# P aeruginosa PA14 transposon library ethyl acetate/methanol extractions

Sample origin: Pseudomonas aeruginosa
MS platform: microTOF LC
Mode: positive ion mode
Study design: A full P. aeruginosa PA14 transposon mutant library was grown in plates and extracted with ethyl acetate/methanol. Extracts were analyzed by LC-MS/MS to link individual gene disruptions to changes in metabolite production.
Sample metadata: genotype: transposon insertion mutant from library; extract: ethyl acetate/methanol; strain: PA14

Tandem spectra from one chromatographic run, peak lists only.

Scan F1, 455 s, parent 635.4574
115.0580|5.1
122.0950|10.8
191.0120|6.8
210.1625|4.3
227.2010|5.9
255.2346|8.2
256.2233|4.9
260.1562|5.7
283.2597|4.7
291.1183|4.7
295.1972|6.5
303.3263|5.5
342.2914|5.5
355.3260|4.5
383.1681|4.1
509.3072|15.1
510.3282|4.1
633.4915|2.9
635.4520|100.0

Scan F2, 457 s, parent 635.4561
104.9983|5.2
122.0977|10.9
123.0896|7.0
207.2153|6.1
249.1402|5.2
260.1758|7.3
283.2615|7.3
311.2916|15.0
333.7123|6.4
355.3487|7.5
509.3145|7.7
510.3138|3.9
534.2242|5.7
632.5183|6.8
633.4662|3.2
635.4484|100.0

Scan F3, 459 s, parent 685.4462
163.1042|65.3
166.0889|55.1
180.0817|44.9
225.2065|57.2
260.1595|100.0
286.1688|59.2
288.1860|59.2
290.1505|65.3
296.2625|61.2
496.3376|57.2
497.2849|51.0
552.3411|34.7
623.5029|38.8
663.4673|44.9
683.4216|46.9
683.5574|28.6

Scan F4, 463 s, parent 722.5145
383.1456|4.9
439.1987|16.3
495.2697|19.0
496.2660|23.9
551.3277|22.3
552.3315|8.5
607.3878|26.3
608.3910|10.2
609.3971|5.2
663.4425|12.5
664.4509|6.8
685.4379|100.0
686.4319|11.4

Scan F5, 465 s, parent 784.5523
122.0969|100.0
123.0984|19.4
124.0914|10.4
495.2626|5.0
551.3173|6.3
607.3939|6.4

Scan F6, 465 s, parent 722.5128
363.1678|4.1
375.8486|5.0
383.1452|9.8
384.1485|14.3
439.2110|10.5
440.1895|13.2
495.2643|32.3
496.2836|9.4
551.3245|41.0
552.3358|10.0
607.3918|31.2
608.3947|11.2
609.3951|4.1
663.4509|27.6
663.6189|4.6
664.4730|7.7
676.4716|4.5
685.4403|100.0
686.4462|14.6
686.6387|5.5

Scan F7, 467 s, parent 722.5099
291.2291|5.8
307.1145|5.5
383.1401|9.3
398.3712|5.5
439.2076|41.1
440.2120|11.8
495.2700|94.2
496.2768|29.1
497.2759|7.1
499.7847|7.1
551.3301|35.4
552.3618|15.6
557.2942|6.6
607.3938|44.4
608.4188|28.2
609.4151|6.3
663.4628|13.7
664.4456|23.3
665.4592|9.6
685.4427|100.0
686.4559|18.6
687.8108|7.4
722.5064|7.9

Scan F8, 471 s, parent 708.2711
243.1706|4.1
265.0931|4.6
271.0730|4.3
315.0561|5.3
333.0300|9.5
343.0577|4.9
361.0733|4.6
383.0919|8.8
384.0924|5.3
399.1038|4.1
411.0878|4.2
417.1336|5.1
433.1262|6.9
439.2057|10.3
440.2094|8.0
495.2622|30.2
496.2760|6.8
505.7544|5.5
551.3278|25.2
553.3391|4.6
607.3932|10.7
608.3882|6.4
611.1824|4.5
623.2964|5.4
639.5046|6.4
651.2020|12.6
652.2150|5.8
653.1771|4.1
663.4478|7.7
664.4546|13.1
665.4559|6.4
667.2357|100.0
668.2412|31.8
669.2327|43.7
670.2322|16.9
685.2433|8.8

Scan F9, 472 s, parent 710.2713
253.0900|7.6
299.0244|10.2
317.0316|10.4
319.0137|7.6
333.0613|23.9
383.0847|15.3
401.0949|7.9
417.1174|10.9
420.1187|10.7
433.1194|24.7
439.2027|25.2
440.2146|10.4
461.0715|9.4
473.0314|10.9
477.1576|10.9
495.2540|54.0
496.2522|15.8
497.2686|14.5
533.2240|9.7
551.3328|27.0
552.3329|13.5
597.1844|7.6
607.3904|54.0
608.3710|7.6
635.1831|12.7
651.2034|20.1
653.1925|12.2
663.4543|16.8
664.4517|20.9
667.2365|100.0
668.2411|61.1
669.2346|95.2
670.2352|39.2
671.2305|20.1
685.2388|9.7
708.2652|14.2

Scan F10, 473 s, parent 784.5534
122.0983|100.0
123.0958|13.0
124.0882|10.1
495.2722|6.5
496.2853|5.8
552.3367|4.7

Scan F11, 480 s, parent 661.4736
91.0549|5.7
97.1065|3.8
122.0950|5.7
135.0521|7.8
148.0513|3.8
154.0912|5.2
161.0597|5.0
179.0676|14.7
189.0525|5.9
207.0600|17.0
225.0772|26.9
226.0748|6.9
243.1014|6.7
249.1008|6.3
265.0831|5.7
311.2978|4.2
355.2178|6.3
377.1653|5.3
391.1876|4.8
416.2350|4.8
419.2444|5.5
437.2158|10.5
488.3056|4.6
489.3222|4.2
490.3106|12.8
491.3244|4.8
495.2671|5.0
549.3414|11.6
550.3303|6.7
551.3273|13.2
601.4387|10.9
607.4700|4.0
657.4897|6.9
658.4819|4.6
659.5088|15.5
661.4647|100.0

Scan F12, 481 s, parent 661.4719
148.0507|4.6
151.0751|3.9
161.0590|14.3
179.0672|16.1
197.0727|8.6
207.0610|13.6
208.0509|6.0
225.0774|60.2
226.0789|22.6
244.1152|5.6
257.1924|4.8
292.2492|6.3
311.2354|6.7
327.0735|4.1
333.1934|4.9
355.1923|6.7
360.2072|4.8
377.1853|7.4
395.2432|6.3
399.3341|5.3
403.3181|7.2
437.2105|5.3
475.4453|4.6
489.3079|17.3
490.3060|7.4
491.3083|4.2
495.2580|5.5
549.3386|16.4
550.3400|3.9
551.3453|6.3
601.4399|16.4
602.4405|4.6
607.3842|6.3
658.5004|19.0
659.4965|9.5
661.4622|100.0

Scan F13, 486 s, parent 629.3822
80.9516|94.4
191.1169|52.8
193.1401|69.4
255.1216|75.0
278.2874|94.4
283.2644|100.0
348.2711|72.2
395.2814|52.8
425.2678|55.6
428.3623|52.8
448.3116|69.4
470.3170|72.2
526.4591|69.4
530.3859|83.3
561.4036|58.3
563.6258|97.2

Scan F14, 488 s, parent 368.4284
208.1060|10.1
284.2950|17.2
368.4245|100.0

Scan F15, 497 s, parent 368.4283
109.1070|10.1
268.2623|4.5
368.4268|100.0

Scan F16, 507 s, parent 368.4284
150.0891|64.6
184.8939|47.9
214.0877|52.1
268.2633|62.5
324.3208|100.0
